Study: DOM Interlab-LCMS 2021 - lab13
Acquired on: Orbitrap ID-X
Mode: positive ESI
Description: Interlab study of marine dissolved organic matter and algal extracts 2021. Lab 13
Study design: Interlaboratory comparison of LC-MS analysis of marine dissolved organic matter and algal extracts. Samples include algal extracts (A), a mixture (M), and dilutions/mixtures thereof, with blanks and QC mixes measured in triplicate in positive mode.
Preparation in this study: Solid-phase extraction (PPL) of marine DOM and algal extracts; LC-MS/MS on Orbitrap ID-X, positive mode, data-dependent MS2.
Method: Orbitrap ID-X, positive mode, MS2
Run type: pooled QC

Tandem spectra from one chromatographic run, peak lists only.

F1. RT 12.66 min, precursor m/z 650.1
650.1 100 | 173.5 33 | 650.3 7 | 89.1 4 | 419.4 4 | 194.3 3 | 207.1 3 | 481.4 3 | 123.1 3 | 105.8 3 | 162.2 3 | 89.0 3 | 164.6 3 | 94.6 3

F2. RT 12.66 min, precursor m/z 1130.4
355.4 100 | 299.4 96 | 239.3 88 | 359.4 62 | 429.5 56 | 357.4 35 | 356.4 34 | 300.4 32 | 430.5 32 | 225.3 31 | 167.2 25 | 285.3 25 | 431.5 25 | 190.3 23

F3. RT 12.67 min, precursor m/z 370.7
370.8 100 | 227.4 29 | 121.2 13 | 89.1 10 | 71.2 10 | 187.3 8 | 370.8 8 | 325.7 8 | 165.3 8 | 133.2 7 | 173.5 5 | 85.2 5 | 310.6 5 | 329.5 4

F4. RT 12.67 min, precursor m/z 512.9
327.5 100 | 133.2 75 | 89.1 69 | 328.5 19 | 177.3 18 | 512.9 16 | 283.5 8 | 495.9 7 | 130.2 7 | 134.2 4 | 239.4 4 | 90.2 3 | 496.9 3 | 178.3 3

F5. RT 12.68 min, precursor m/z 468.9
283.5 100 | 89.1 74 | 133.2 54 | 177.3 19 | 284.5 15 | 451.8 11 | 239.4 7 | 468.9 7 | 195.3 5 | 173.5 4 | 85.2 3 | 130.2 2 | 71.2 2 | 134.2 2

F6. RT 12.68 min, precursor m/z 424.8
239.4 100 | 89.1 66 | 133.2 54 | 407.7 14 | 379.7 11 | 177.3 9 | 240.4 9 | 195.3 7 | 151.2 7 | 73.1 6 | 424.6 5 | 85.2 5 | 71.2 4 | 134.2 3

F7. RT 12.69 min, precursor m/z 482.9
283.5 100 | 89.1 60 | 133.2 50 | 177.3 17 | 284.5 17 | 465.8 9 | 173.5 9 | 482.9 7 | 130.2 6 | 195.3 5 | 71.2 4 | 297.4 3 | 134.2 3 | 239.4 3

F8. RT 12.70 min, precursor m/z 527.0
327.5 100 | 89.1 80 | 133.2 75 | 527.0 25 | 177.3 21 | 328.5 21 | 173.5 14 | 509.9 13 | 283.5 6 | 239.4 6 | 510.9 5 | 221.4 5 | 134.2 4 | 341.5 4

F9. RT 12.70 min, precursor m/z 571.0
371.6 100 | 89.1 97 | 133.2 81 | 571.0 35 | 177.3 25 | 372.6 23 | 554.0 8 | 87.1 6 | 555.0 6 | 221.4 5 | 327.5 5 | 134.2 5 | 283.5 5 | 173.5 4

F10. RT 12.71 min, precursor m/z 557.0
371.6 100 | 89.1 88 | 133.2 84 | 177.3 26 | 557.0 26 | 372.6 25 | 130.2 10 | 134.2 7 | 279.4 7 | 173.5 6 | 221.4 6 | 327.5 6 | 283.5 6 | 87.1 4

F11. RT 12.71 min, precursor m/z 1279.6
173.5 100 | 355.4 67 | 299.4 53 | 173.5 40 | 225.3 39 | 356.4 36 | 359.4 33 | 221.3 29 | 239.3 25 | 357.4 24 | 300.4 23 | 429.5 23 | 285.3 22 | 149.2 19

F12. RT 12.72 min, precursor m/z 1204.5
299.4 100 | 239.3 90 | 355.4 84 | 429.5 72 | 359.4 51 | 225.3 45 | 173.5 41 | 356.4 32 | 430.5 29 | 431.5 27 | 300.4 25 | 503.6 23 | 357.4 23 | 285.3 20

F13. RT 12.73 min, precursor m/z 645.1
89.1 100 | 133.2 86 | 459.7 69 | 645.1 45 | 177.3 27 | 460.7 17 | 273.4 10 | 271.4 10 | 173.5 7 | 87.1 7 | 221.4 5 | 134.2 4 | 415.7 4 | 628.1 4

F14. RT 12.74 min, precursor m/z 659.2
273.4 100 | 271.4 96 | 89.1 96 | 133.2 94 | 459.7 60 | 659.2 48 | 259.4 37 | 177.3 30 | 442.7 30 | 274.4 20 | 460.7 17 | 614.0 16 | 272.4 16 | 642.1 14

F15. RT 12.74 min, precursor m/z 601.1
415.7 100 | 89.1 90 | 133.2 89 | 601.1 46 | 177.3 26 | 416.7 23 | 130.2 8 | 221.4 8 | 87.1 6 | 327.5 6 | 584.0 5 | 134.2 5 | 371.6 5 | 283.5 4

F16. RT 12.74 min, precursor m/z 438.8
239.4 100 | 89.1 60 | 133.2 49 | 421.8 14 | 240.4 8 | 195.3 6 | 177.3 6 | 151.2 5 | 71.2 5 | 253.4 4 | 85.2 3 | 173.5 3 | 438.8 3 | 103.1 3

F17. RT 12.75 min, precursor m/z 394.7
195.3 100 | 89.1 43 | 133.2 29 | 377.7 17 | 173.5 9 | 196.3 9 | 177.3 7 | 151.2 7 | 209.3 6 | 71.2 5 | 87.1 5 | 107.2 5 | 130.2 4 | 354.8 4

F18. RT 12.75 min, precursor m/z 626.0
273.4 100 | 271.4 49 | 259.4 28 | 274.4 17 | 173.5 9 | 272.4 8 | 456.7 6 | 241.3 5 | 260.4 4 | 440.7 4 | 626.0 3 | 626.3 3 | 423.6 2

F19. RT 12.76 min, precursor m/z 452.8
239.4 100 | 89.1 70 | 133.2 47 | 163.3 12 | 155.2 11 | 177.3 11 | 317.5 11 | 240.4 10 | 145.3 8 | 343.6 7 | 435.8 7 | 197.4 6 | 452.8 6 | 195.3 5

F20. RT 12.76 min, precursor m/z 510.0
254.5 100 | 282.6 92 | 510.0 56 | 271.5 38 | 299.6 33 | 253.5 32 | 281.6 31 | 283.6 18 | 173.5 17 | 255.5 14 | 283.5 11 | 89.1 10 | 300.6 8 | 133.2 7

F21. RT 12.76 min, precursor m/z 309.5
309.5 100 | 59.1 41 | 117.2 6 | 309.6 4 | 309.4 3 | 173.5 3 | 309.5 3 | 294.5 2 | 137.2 2 | 146.9 2 | 138.2 2 | 233.3 2 | 113.6 2 | 61.0 1

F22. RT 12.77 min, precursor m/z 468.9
283.5 100 | 89.1 53 | 133.2 42 | 177.3 14 | 284.5 11 | 130.2 6 | 468.9 5 | 239.4 4 | 195.3 4 | 451.8 4 | 134.2 2 | 90.2 2

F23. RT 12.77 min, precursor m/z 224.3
114.1 100 | 142.1 57 | 224.4 27 | 155.1 20 | 183.2 20 | 160.1 19 | 93.2 17 | 132.1 14 | 165.2 11 | 98.1 10 | 57.0 9 | 173.5 9 | 121.2 9 | 156.1 8

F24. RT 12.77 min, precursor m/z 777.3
777.3 100 | 89.1 89 | 133.2 78 | 177.3 44 | 760.3 29 | 591.9 20 | 257.5 18 | 761.3 18 | 173.5 17 | 117.2 13 | 592.9 13 | 146.9 11 | 87.1 11 | 402.4 10

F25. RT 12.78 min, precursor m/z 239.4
89.1 100 | 239.4 55 | 133.2 44 | 173.5 11 | 173.5 10 | 81.2 9 | 239.4 9 | 130.2 9 | 95.2 8 | 239.5 6 | 109.2 6 | 62.0 5 | 117.3 5 | 62.3 4

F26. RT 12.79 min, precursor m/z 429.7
311.6 100 | 146.8 34 | 173.5 33 | 89.1 32 | 146.9 24 | 133.2 23 | 87.1 21 | 188.4 21 | 91.1 21 | 163.8 20 | 139.2 20 | 262.7 20 | 146.8 19 | 138.9 18

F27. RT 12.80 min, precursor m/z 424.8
239.4 100 | 89.1 52 | 133.2 46 | 177.3 8 | 240.4 8 | 130.2 6 | 151.2 5 | 195.3 5 | 327.4 5 | 383.5 4 | 407.7 4 | 134.2 2

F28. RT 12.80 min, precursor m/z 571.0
371.6 100 | 89.1 96 | 133.2 84 | 571.0 32 | 177.3 26 | 372.6 23 | 554.0 11 | 134.2 7 | 555.0 7 | 87.1 7 | 283.5 6 | 221.4 6 | 327.5 5 | 173.5 4

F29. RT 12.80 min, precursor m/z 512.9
327.5 100 | 89.1 69 | 133.2 68 | 328.5 20 | 512.9 18 | 177.3 17 | 130.2 7 | 495.9 6 | 283.5 5 | 239.4 5 | 134.2 4 | 221.4 3 | 496.9 3 | 90.2 3

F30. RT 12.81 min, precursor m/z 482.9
283.5 100 | 89.1 78 | 133.2 64 | 177.3 19 | 465.8 15 | 284.5 15 | 482.9 10 | 173.5 6 | 466.8 6 | 195.3 6 | 239.4 5 | 71.2 5 | 134.2 4 | 85.2 3

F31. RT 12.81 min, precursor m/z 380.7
195.3 100 | 89.1 53 | 133.2 31 | 196.3 8 | 151.2 6 | 177.3 6 | 107.2 4 | 363.7 2 | 130.2 2

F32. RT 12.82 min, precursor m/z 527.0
327.5 100 | 89.1 76 | 133.2 70 | 328.5 20 | 527.0 19 | 177.3 17 | 509.9 13 | 130.2 8 | 510.9 6 | 71.2 6 | 283.5 6 | 134.2 5 | 173.5 4 | 239.4 4

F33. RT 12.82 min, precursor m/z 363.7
89.1 100 | 195.3 85 | 133.2 48 | 151.2 19 | 107.2 8 | 196.3 7 | 177.3 7 | 363.6 5 | 71.2 4 | 173.5 4 | 130.2 4 | 85.2 3 | 363.6 3 | 308.6 3

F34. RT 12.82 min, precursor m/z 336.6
151.2 100 | 89.1 70 | 73.1 49 | 133.2 17 | 71.2 13 | 85.2 12 | 291.5 10 | 130.2 8 | 152.3 6 | 319.6 5 | 179.3 4 | 107.2 4 | 319.6 3 | 173.5 2

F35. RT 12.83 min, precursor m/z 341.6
341.6 100 | 341.6 26 | 341.7 15 | 173.5 10 | 301.4 10 | 341.6 4 | 86.1 3 | 296.6 3 | 341.7 3 | 87.1 2 | 341.7 2 | 89.1 2 | 171.8 2 | 262.0 2

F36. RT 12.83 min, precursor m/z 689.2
89.1 100 | 133.2 81 | 689.2 58 | 503.8 30 | 672.2 25 | 177.3 25 | 673.2 17 | 130.2 11 | 504.8 10 | 87.1 9 | 85.2 9 | 257.5 8 | 221.4 7 | 117.2 7

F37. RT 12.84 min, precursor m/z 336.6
151.2 100 | 89.1 67 | 73.1 21 | 133.2 14 | 71.2 8 | 85.2 7 | 319.6 7 | 291.5 6 | 107.2 3 | 152.3 3 | 130.2 3

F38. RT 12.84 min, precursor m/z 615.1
89.1 100 | 133.2 96 | 415.7 93 | 615.1 61 | 273.4 54 | 274.4 49 | 177.3 33 | 598.1 20 | 416.7 19 | 271.4 13 | 87.1 9 | 173.5 9 | 272.4 9 | 130.2 9

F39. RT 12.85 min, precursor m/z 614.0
273.4 100 | 89.1 38 | 133.2 36 | 415.7 33 | 271.4 23 | 274.4 15 | 259.4 11 | 177.3 10 | 614.0 9 | 598.1 8 | 442.7 7 | 87.1 4 | 221.4 4 | 272.4 4

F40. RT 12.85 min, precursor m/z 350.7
151.2 100 | 89.1 60 | 71.2 31 | 333.6 22 | 85.2 19 | 133.2 15 | 334.6 9 | 152.3 6 | 107.2 4 | 137.2 4 | 101.2 4 | 146.9 3 | 173.5 3 | 130.2 3

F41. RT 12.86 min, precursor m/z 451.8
239.4 100 | 89.1 81 | 133.2 49 | 163.3 15 | 343.6 15 | 283.5 13 | 177.3 13 | 317.5 13 | 155.2 12 | 145.3 12 | 451.8 8 | 217.3 7 | 151.2 6 | 435.8 5

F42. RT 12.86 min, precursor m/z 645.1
89.1 100 | 133.2 76 | 645.1 67 | 628.1 35 | 459.7 30 | 177.3 28 | 629.1 14 | 85.2 13 | 130.2 11 | 257.5 11 | 87.1 9 | 117.2 8 | 221.4 7 | 301.6 7

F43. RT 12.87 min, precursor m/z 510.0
254.5 100 | 282.6 99 | 510.0 54 | 253.5 32 | 271.5 30 | 299.6 28 | 281.6 26 | 283.6 18 | 255.5 16 | 173.5 16 | 300.6 8 | 272.5 5 | 89.1 4 | 283.5 4

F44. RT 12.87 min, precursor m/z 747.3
89.1 100 | 133.2 84 | 747.3 78 | 547.9 43 | 177.3 29 | 87.1 13 | 548.9 11 | 731.3 10 | 730.3 10 | 221.4 10 | 85.2 8 | 173.5 8 | 747.5 7 | 146.9 6

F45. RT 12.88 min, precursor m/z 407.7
195.3 100 | 89.1 80 | 133.2 61 | 239.4 41 | 173.5 20 | 130.2 12 | 177.3 10 | 151.2 9 | 71.2 8 | 173.5 7 | 197.4 6 | 407.6 6 | 240.4 5 | 85.2 5

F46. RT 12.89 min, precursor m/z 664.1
495.8 100 | 664.1 63 | 608.0 51 | 173.5 50 | 439.6 50 | 551.9 47 | 496.8 29 | 552.9 25 | 609.0 19 | 383.5 10 | 440.6 9 | 574.0 6 | 163.2 5 | 212.3 5

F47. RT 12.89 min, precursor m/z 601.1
89.1 100 | 133.2 79 | 601.1 50 | 584.0 40 | 177.3 28 | 415.7 27 | 585.0 18 | 85.2 13 | 130.2 11 | 257.5 10 | 87.1 8 | 117.2 8 | 221.4 8 | 416.7 7

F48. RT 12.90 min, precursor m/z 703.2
89.1 100 | 133.2 90 | 503.8 60 | 703.2 54 | 177.3 27 | 504.8 20 | 87.1 13 | 686.2 11 | 173.5 10 | 85.2 7 | 221.4 6 | 90.2 5 | 117.2 5 | 134.2 5

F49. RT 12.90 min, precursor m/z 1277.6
239.3 100 | 299.4 98 | 355.4 84 | 173.5 48 | 359.4 47 | 429.5 42 | 225.3 37 | 356.4 31 | 300.4 25 | 430.5 24 | 167.2 24 | 285.3 21 | 503.6 17 | 415.4 15

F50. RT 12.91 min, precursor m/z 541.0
327.5 100 | 89.1 87 | 133.2 72 | 255.5 29 | 177.3 20 | 328.5 18 | 541.0 17 | 173.5 17 | 510.0 9 | 134.2 8 | 282.6 7 | 221.4 6 | 87.1 6 | 71.2 6

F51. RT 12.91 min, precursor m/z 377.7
89.1 100 | 195.3 92 | 133.2 49 | 71.2 31 | 143.2 30 | 85.1 28 | 151.2 20 | 377.6 17 | 377.7 16 | 87.1 13 | 173.5 12 | 146.8 10 | 107.2 9 | 85.2 9

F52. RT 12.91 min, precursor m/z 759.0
299.4 100 | 239.3 38 | 359.4 31 | 503.6 30 | 355.4 24 | 429.5 23 | 167.2 21 | 300.4 21 | 415.4 21 | 190.3 17 | 225.3 16 | 504.6 14 | 345.3 14 | 759.0 14

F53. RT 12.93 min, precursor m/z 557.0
89.1 100 | 133.2 82 | 540.0 60 | 557.0 45 | 371.6 36 | 541.0 33 | 177.3 29 | 85.2 15 | 257.5 14 | 372.6 10 | 130.2 10 | 301.6 8 | 221.4 6 | 87.1 6

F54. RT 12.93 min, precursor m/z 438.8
239.4 100 | 89.1 57 | 133.2 47 | 421.8 20 | 177.3 9 | 438.9 8 | 240.4 8 | 71.2 7 | 151.2 5 | 85.2 5 | 195.3 4 | 103.1 3 | 103.2 3 | 422.8 3

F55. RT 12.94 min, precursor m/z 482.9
283.5 100 | 89.1 72 | 133.2 55 | 465.8 18 | 177.3 17 | 284.5 14 | 482.9 8 | 466.8 7 | 71.2 5 | 239.4 5 | 195.3 5 | 85.2 4 | 130.2 3 | 90.2 3

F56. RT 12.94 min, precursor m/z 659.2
89.1 100 | 133.2 93 | 459.7 86 | 659.2 65 | 177.3 30 | 460.7 21 | 642.1 11 | 130.2 9 | 87.1 8 | 173.5 8 | 221.4 7 | 283.5 5 | 643.1 5 | 134.2 5

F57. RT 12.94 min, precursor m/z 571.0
371.6 100 | 89.1 97 | 133.2 86 | 571.0 30 | 177.3 25 | 372.6 21 | 554.0 8 | 283.5 7 | 134.2 6 | 327.5 5 | 90.2 4 | 173.5 4 | 221.4 4 | 87.1 4

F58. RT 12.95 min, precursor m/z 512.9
89.1 100 | 133.2 80 | 495.9 65 | 327.5 45 | 496.9 29 | 512.9 29 | 177.3 24 | 71.2 17 | 85.2 14 | 130.2 12 | 257.5 11 | 328.5 8 | 301.6 7 | 513.0 7

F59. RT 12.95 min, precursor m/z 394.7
195.3 100 | 89.1 55 | 133.2 34 | 377.7 24 | 71.2 11 | 85.2 7 | 196.3 7 | 151.2 7 | 177.3 6 | 378.7 5 | 103.1 4 | 107.2 4 | 87.1 4 | 251.3 3

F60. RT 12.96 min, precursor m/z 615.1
89.1 100 | 133.2 86 | 416.7 67 | 415.7 50 | 134.2 23 | 177.3 23 | 90.2 13 | 599.1 13 | 417.7 13 | 283.5 12 | 173.5 11 | 130.2 10 | 311.6 9 | 178.3 9

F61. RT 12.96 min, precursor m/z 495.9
283.5 100 | 89.1 65 | 133.2 51 | 177.3 19 | 173.5 13 | 479.9 9 | 255.5 8 | 197.4 6 | 239.4 4 | 103.1 4 | 496.1 3 | 241.5 3 | 87.1 3 | 85.2 3

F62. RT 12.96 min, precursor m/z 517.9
517.9 100 | 173.5 12 | 89.1 9 | 371.2 6 | 146.9 6 | 151.2 6 | 146.8 6 | 193.8 5 | 470.0 5 | 146.8 5 | 143.6 5 | 116.5 5 | 184.2 5 | 133.2 5

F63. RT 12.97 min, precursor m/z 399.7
399.7 100 | 399.7 46 | 149.2 18 | 173.5 15 | 399.6 14 | 150.2 13 | 173.5 9 | 203.1 6 | 109.2 6 | 242.3 5 | 206.3 5 | 323.3 5 | 309.1 5 | 76.0 5

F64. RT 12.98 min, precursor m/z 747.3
89.1 100 | 133.2 95 | 547.9 63 | 747.3 51 | 177.3 27 | 548.9 21 | 87.1 13 | 130.2 7 | 134.2 6 | 221.4 6 | 131.2 5 | 173.5 5 | 283.5 4 | 175.3 3

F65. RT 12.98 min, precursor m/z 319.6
279.4 100 | 71.2 92 | 278.5 72 | 85.2 72 | 89.1 68 | 166.3 39 | 151.2 31 | 59.1 30 | 219.3 14 | 279.5 13 | 133.2 12 | 151.2 10 | 173.5 8 | 201.2 6

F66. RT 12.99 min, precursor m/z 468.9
89.1 100 | 451.8 85 | 133.2 66 | 283.5 64 | 452.8 23 | 177.3 22 | 71.2 17 | 85.2 14 | 468.9 12 | 257.5 11 | 130.2 9 | 284.5 7 | 239.4 5 | 301.6 5

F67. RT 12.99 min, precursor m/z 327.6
71.1 100 | 72.1 56 | 282.6 42 | 89.2 41 | 327.6 12 | 327.7 10 | 264.2 6 | 299.6 6 | 283.6 5 | 236.1 4 | 246.1 4 | 173.5 4 | 95.2 4 | 327.5 3

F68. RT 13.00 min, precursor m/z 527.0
327.5 100 | 133.2 74 | 89.1 74 | 328.5 21 | 177.3 18 | 527.0 17 | 130.2 7 | 509.9 7 | 134.2 5 | 283.5 5 | 221.4 4 | 239.4 4 | 510.9 3 | 87.1 3

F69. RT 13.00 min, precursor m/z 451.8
239.4 100 | 89.1 76 | 133.2 51 | 317.5 12 | 177.3 11 | 155.2 9 | 163.3 9 | 435.8 7 | 71.2 7 | 145.3 6 | 85.2 5 | 195.3 5 | 273.4 5 | 217.3 5

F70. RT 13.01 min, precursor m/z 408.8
195.3 100 | 89.1 75 | 133.2 45 | 251.3 14 | 90.2 10 | 71.2 10 | 85.2 10 | 107.2 8 | 151.2 7 | 173.5 6 | 149.2 6 | 408.7 6 | 177.3 6 | 163.3 6

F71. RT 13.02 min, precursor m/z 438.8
239.4 100 | 89.1 50 | 133.2 44 | 240.4 8 | 421.8 8 | 177.3 7 | 130.2 5 | 195.3 5 | 151.2 4 | 71.2 2 | 134.2 2

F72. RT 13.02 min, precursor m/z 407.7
195.3 100 | 89.1 80 | 133.2 43 | 173.5 16 | 251.3 12 | 196.3 10 | 71.2 10 | 90.2 10 | 363.7 9 | 177.3 9 | 151.2 8 | 85.2 8 | 173.5 6 | 239.4 6

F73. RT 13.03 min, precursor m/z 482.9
283.5 100 | 89.1 60 | 133.2 47 | 177.3 16 | 284.5 14 | 465.8 9 | 482.9 6 | 239.4 5 | 130.2 5 | 195.3 4 | 466.8 4 | 173.5 3 | 90.2 3 | 71.2 3

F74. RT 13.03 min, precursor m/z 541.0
327.5 100 | 89.1 72 | 133.2 68 | 328.5 22 | 541.0 17 | 177.3 15 | 510.0 8 | 255.5 8 | 283.5 6 | 173.5 5 | 173.5 5 | 87.1 5 | 541.1 4 | 341.5 4

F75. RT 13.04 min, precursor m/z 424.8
89.1 100 | 407.7 96 | 133.2 66 | 239.4 60 | 71.2 19 | 408.7 17 | 85.2 16 | 177.3 14 | 130.2 10 | 173.5 10 | 257.5 7 | 151.2 6 | 195.3 6 | 240.4 5

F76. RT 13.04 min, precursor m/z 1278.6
355.4 100 | 299.4 90 | 173.5 61 | 239.3 57 | 221.3 54 | 225.3 52 | 429.5 47 | 359.4 36 | 356.4 35 | 430.5 31 | 281.3 28 | 357.4 28 | 431.5 24 | 285.3 23

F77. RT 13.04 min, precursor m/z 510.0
282.6 100 | 254.5 88 | 510.0 64 | 299.6 37 | 271.5 36 | 253.5 30 | 281.6 29 | 283.6 21 | 255.5 16 | 300.6 7 | 272.5 5 | 133.2 4 | 283.5 3 | 492.0 3

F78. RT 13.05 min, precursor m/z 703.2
89.1 100 | 133.2 87 | 503.8 72 | 703.2 51 | 177.3 28 | 504.8 22 | 87.1 10 | 130.2 9 | 221.4 7 | 134.2 6 | 173.5 4 | 283.5 4 | 175.3 4 | 459.7 3

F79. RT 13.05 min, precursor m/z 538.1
282.6 100 | 299.6 36 | 281.6 35 | 538.1 33 | 283.6 21 | 300.6 10

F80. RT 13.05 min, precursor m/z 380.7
89.1 100 | 363.7 94 | 195.3 62 | 133.2 47 | 71.2 25 | 364.7 21 | 85.2 17 | 177.3 12 | 130.2 10 | 151.2 8 | 257.5 6 | 196.3 5 | 107.2 5 | 73.1 3

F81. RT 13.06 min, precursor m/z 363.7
89.1 100 | 133.2 39 | 195.3 33 | 71.2 26 | 363.7 18 | 85.2 16 | 151.2 10 | 177.3 8 | 107.2 5 | 90.2 3 | 130.2 3 | 73.1 3 | 97.2 3 | 319.6 3

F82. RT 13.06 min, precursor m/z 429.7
311.6 100 | 146.8 37 | 173.5 32 | 173.5 31 | 146.9 29 | 89.1 29 | 161.1 28 | 192.0 24 | 178.0 23 | 215.6 23 | 83.8 22 | 87.1 22 | 162.3 22 | 188.2 21

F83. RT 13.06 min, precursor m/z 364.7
89.1 100 | 151.2 43 | 133.2 39 | 195.3 24 | 71.2 24 | 90.2 19 | 364.7 18 | 85.2 16 | 319.6 15 | 196.3 14 | 134.2 12 | 130.2 12 | 173.5 8 | 107.2 7

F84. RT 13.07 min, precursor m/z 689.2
89.1 100 | 133.2 77 | 689.2 38 | 503.8 37 | 177.3 25 | 504.8 15 | 87.1 11 | 689.4 11 | 146.9 7 | 173.5 7 | 189.5 6 | 319.7 6 | 98.2 6 | 189.2 6

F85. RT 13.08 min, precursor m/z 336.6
89.1 100 | 151.2 77 | 319.6 45 | 133.2 29 | 71.2 28 | 85.2 18 | 130.2 11 | 320.6 7 | 107.2 4 | 152.3 4 | 257.5 4 | 90.2 3

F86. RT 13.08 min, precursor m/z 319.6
89.1 100 | 151.2 40 | 71.2 32 | 133.2 21 | 85.2 18 | 107.2 4 | 130.2 3 | 173.5 3 | 319.6 3 | 90.2 2 | 279.4 2

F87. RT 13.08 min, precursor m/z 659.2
89.1 100 | 133.2 82 | 460.7 62 | 459.7 39 | 177.3 27 | 134.2 20 | 90.2 13 | 461.7 12 | 178.3 8 | 87.1 8 | 130.2 4 | 221.4 4 | 131.2 4 | 416.7 4

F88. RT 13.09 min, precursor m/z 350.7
151.2 100 | 89.1 71 | 71.2 22 | 133.2 19 | 319.6 19 | 85.2 15 | 173.5 14 | 333.6 13 | 309.5 8 | 130.2 5 | 152.3 5 | 350.7 4 | 320.6 4 | 173.5 4

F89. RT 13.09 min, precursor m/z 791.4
133.2 100 | 89.1 80 | 593.0 55 | 493.9 36 | 173.5 25 | 177.3 25 | 591.9 23 | 594.0 21 | 134.2 16 | 146.9 16 | 463.4 14 | 698.8 14 | 355.1 13 | 585.5 13

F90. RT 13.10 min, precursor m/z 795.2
173.5 100 | 237.3 81 | 293.5 48 | 778.2 30 | 209.3 27 | 779.2 24 | 173.5 22 | 452.0 11 | 294.4 11 | 191.3 10 | 236.2 10 | 315.8 10 | 349.6 10 | 317.3 10

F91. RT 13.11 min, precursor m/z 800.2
800.2 100 | 173.5 47 | 173.6 15 | 612.8 12 | 547.9 11 | 146.8 10 | 364.5 10 | 261.5 10 | 324.6 10 | 603.6 10 | 324.4 10 | 318.4 10 | 169.5 9 | 212.6 8
